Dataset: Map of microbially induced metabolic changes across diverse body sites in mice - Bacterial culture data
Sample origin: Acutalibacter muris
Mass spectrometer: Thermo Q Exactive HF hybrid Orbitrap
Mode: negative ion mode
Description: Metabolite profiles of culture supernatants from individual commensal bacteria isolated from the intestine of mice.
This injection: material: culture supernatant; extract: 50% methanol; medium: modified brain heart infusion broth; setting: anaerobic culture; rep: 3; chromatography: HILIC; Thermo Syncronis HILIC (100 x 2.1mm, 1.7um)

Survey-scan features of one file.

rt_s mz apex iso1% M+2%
261 179.011 2.3e4 - -
261 113.988 1.2e4 - -
261 326.108 1.2e4 - -
261 153.022 1.1e4 - -
262 276.076 2.1e4 - -
262 200.055 2.0e4 - -
263 277.072 1.0e5 11 -
263 139.003 9.6e4 - -
263 297.069 8.4e4 11 -
263 314.098 8.3e4 13 -
263 300.098 6.9e4 - -
263 425.239 5.9e4 21 -
263 134.865 5.3e4 - -
263 259.129 3.9e4 - -
263 372.158 3.7e4 - -
263 368.107 3.7e4 - -
263 329.006 3.4e4 - -
263 459.171 3.4e4 20 -
263 336.080 3.1e4 - -
263 265.058 2.1e4 - -
263 287.040 2.1e4 - -
263 251.064 1.5e4 - -
263 297.078 1.3e4 - -
263 514.187 1.3e4 - -
263 341.095 1.2e4 - -
263 340.123 1.1e4 - -
263 283.067 3.8e4 - -
263 101.941 1.4e4 - -
263 180.972 1.2e4 - -
263 378.186 1.1e4 - -
264 160.061 1.1e5 - -
264 157.872 8.7e4 - -
264 298.128 4.3e4 - -
264 159.869 2.4e4 - -
265 249.807 5.1e4 - -
265 372.095 4.0e4 - -
265 374.170 2.4e4 - -
266 92.025 4.3e4 - -
266 316.897 4.1e4 - -
266 114.056 2.9e4 - -
266 212.978 2.5e4 - -
266 318.894 2.3e4 - -
266 162.982 2.3e4 - -
266 171.029 2.1e4 - -
266 260.020 1.1e4 - -
266 171.007 1.1e4 - -
267 362.147 1.0e5 16 30
267 243.061 8.5e4 8 -
267 203.018 5.9e4 - -
267 89.040 2.2e4 - -
267 190.071 2.0e4 - -
267 226.082 1.9e4 - -
267 220.047 1.8e4 - -
267 234.955 1.5e4 - -
267 506.233 1.2e4 - -
267 426.095 1.1e4 - -
267 411.187 5.0e4 22 -
267 136.028 4.5e4 - -
267 158.045 2.3e4 - -
267 394.158 1.5e4 - -
267 181.036 1.2e4 - -
267 454.082 1.1e4 - -
267 271.005 1.1e4 - -
268 568.296 2.8e4 - -
268 227.139 1.1e4 - -
269 309.105 6.6e4 - -
269 389.166 4.4e4 19 -
269 483.244 3.7e4 - -
269 341.043 2.3e4 - -
269 401.959 2.0e4 - -
269 306.093 1.8e4 - -
269 324.092 1.4e4 - -
269 238.129 1.2e4 - -
269 471.208 1.1e4 - -
269 589.307 1.1e4 - -
269 144.030 8.7e4 - -
269 322.103 3.9e4 20 -
269 159.029 2.6e4 - -
269 403.956 1.5e4 - -
270 102.948 5.5e4 - -
270 199.108 3.4e4 - -
270 188.932 1.8e4 - -
270 312.074 1.4e4 - -
271 361.114 1.7e4 - -
271 250.071 1.4e4 - -
271 141.959 1.3e4 - -
271 331.092 1.2e4 - -
271 298.139 1.2e4 - -
271 473.280 1.1e4 - -
272 157.871 6.1e4 - -
272 185.949 5.8e4 - -
272 369.114 3.5e4 - -
272 244.849 2.9e4 - -
272 159.869 2.2e4 - -
272 269.853 1.7e4 - -
272 180.972 1.3e4 - -
272 229.938 1.3e4 - -
272 214.082 1.1e5 6 -
272 84.990 8.6e4 - -
272 218.816 7.7e4 - -
